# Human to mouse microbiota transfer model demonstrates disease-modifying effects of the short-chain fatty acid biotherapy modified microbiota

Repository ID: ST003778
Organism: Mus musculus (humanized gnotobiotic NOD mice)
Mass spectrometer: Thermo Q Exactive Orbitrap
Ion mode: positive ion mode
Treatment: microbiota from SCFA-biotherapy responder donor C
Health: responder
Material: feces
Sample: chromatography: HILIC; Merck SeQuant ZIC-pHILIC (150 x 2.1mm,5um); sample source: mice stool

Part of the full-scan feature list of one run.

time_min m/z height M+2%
10.03 451.2572 1.0e6 -
10.04 455.1168 3.3e6 -
10.04 201.0959 2.2e6 -
10.04 129.0549 1.2e6 -
10.04 404.1549 1.0e6 -
10.04 302.1561 9.1e5 -
10.06 150.0765 1.1e6 -
10.06 316.1390 1.1e6 -
10.07 209.0121 5.0e6 -
10.07 426.2242 2.3e6 -
10.07 199.1082 2.1e6 -
10.07 172.1085 1.5e6 -
10.07 137.0271 1.2e6 -
10.07 415.1831 1.2e6 -
10.09 198.1243 2.9e6 -
10.09 349.1397 1.1e6 -
10.09 297.1085 9.2e5 -
10.10 186.1130 2.2e6 -
10.12 267.0964 4.0e6 -
10.12 335.1450 2.2e6 -
10.12 294.1198 2.1e6 -
10.12 356.0748 1.5e6 -
10.13 281.1116 4.9e6 -
10.13 184.0974 4.8e6 -
10.13 268.0810 1.6e6 -
10.13 279.0968 1.1e6 -
10.13 238.1553 1.1e6 -
10.13 350.1829 1.0e6 -
10.15 195.0883 5.2e6 -
10.15 260.1497 4.8e6 -
10.15 304.1657 4.0e6 -
10.15 243.0875 2.3e6 -
10.16 114.0664 4.6e6 -
10.16 337.1388 2.7e6 -
10.16 200.1287 2.3e6 -
10.16 305.1710 1.8e6 -
10.16 319.1407 1.6e6 -
10.16 279.1709 1.6e6 -
10.16 142.0503 1.4e6 -
10.16 169.0693 1.4e6 -
10.16 242.1239 1.3e6 -
10.16 542.3428 1.3e6 -
10.16 543.2239 1.1e6 -
10.16 253.1300 1.0e6 -
10.18 214.0711 3.9e6 -
10.18 233.0662 1.2e6 -
10.19 314.1595 2.5e6 -
10.19 341.1347 1.5e6 -
10.19 352.1521 1.0e6 -
10.19 138.0434 9.5e5 -
10.21 159.0281 2.4e6 -
10.21 359.1588 1.0e6 -
10.22 406.1831 3.0e6 -
10.22 138.0495 2.8e6 -
10.22 338.1236 1.1e6 -
10.22 293.1133 9.7e5 -
10.24 799.1723 1.9e6 -
10.24 218.0928 1.7e6 -
10.24 364.1374 1.2e6 -
10.25 222.0880 3.2e6 -
10.25 226.1188 1.5e6 -
10.25 148.0971 1.0e6 -
10.25 206.0454 9.2e5 -
10.27 455.1893 3.1e6 -
10.27 250.0805 2.1e6 -
10.27 245.1499 1.3e6 -
10.28 247.0802 2.0e6 -
10.30 296.1499 4.3e6 -
10.30 199.0719 2.3e6 -
10.30 375.1770 1.6e6 -
10.30 184.1087 9.5e5 -
10.31 274.0926 3.9e6 -
10.31 491.2516 1.2e6 -
10.31 182.0454 1.0e6 -
10.33 196.0045 2.6e6 -
10.33 265.0822 1.3e6 -
10.33 317.1345 1.1e6 -
10.33 266.1751 9.9e5 -
10.33 329.0845 9.9e5 -
10.34 223.0718 3.6e6 -
10.34 309.1448 3.1e6 -
10.34 181.0976 1.7e6 -
10.34 110.0602 1.7e6 -
10.34 306.1553 1.2e6 -
10.34 280.1044 1.1e6 -
10.34 364.1865 9.3e5 -
10.36 273.1177 1.9e6 -
10.36 248.1027 1.8e6 -
10.37 212.1040 3.2e6 -
10.37 334.1920 2.1e6 -
10.37 157.0612 2.0e6 -
10.37 218.0488 1.7e6 -
10.37 328.1249 1.7e6 -
10.37 282.1193 1.0e6 -
10.37 215.1396 1.0e6 -
10.37 217.0906 9.2e5 -
10.37 192.0662 9.1e5 -
10.37 300.1062 9.1e5 -
10.39 398.1444 2.4e6 -
10.39 294.0964 1.8e6 -
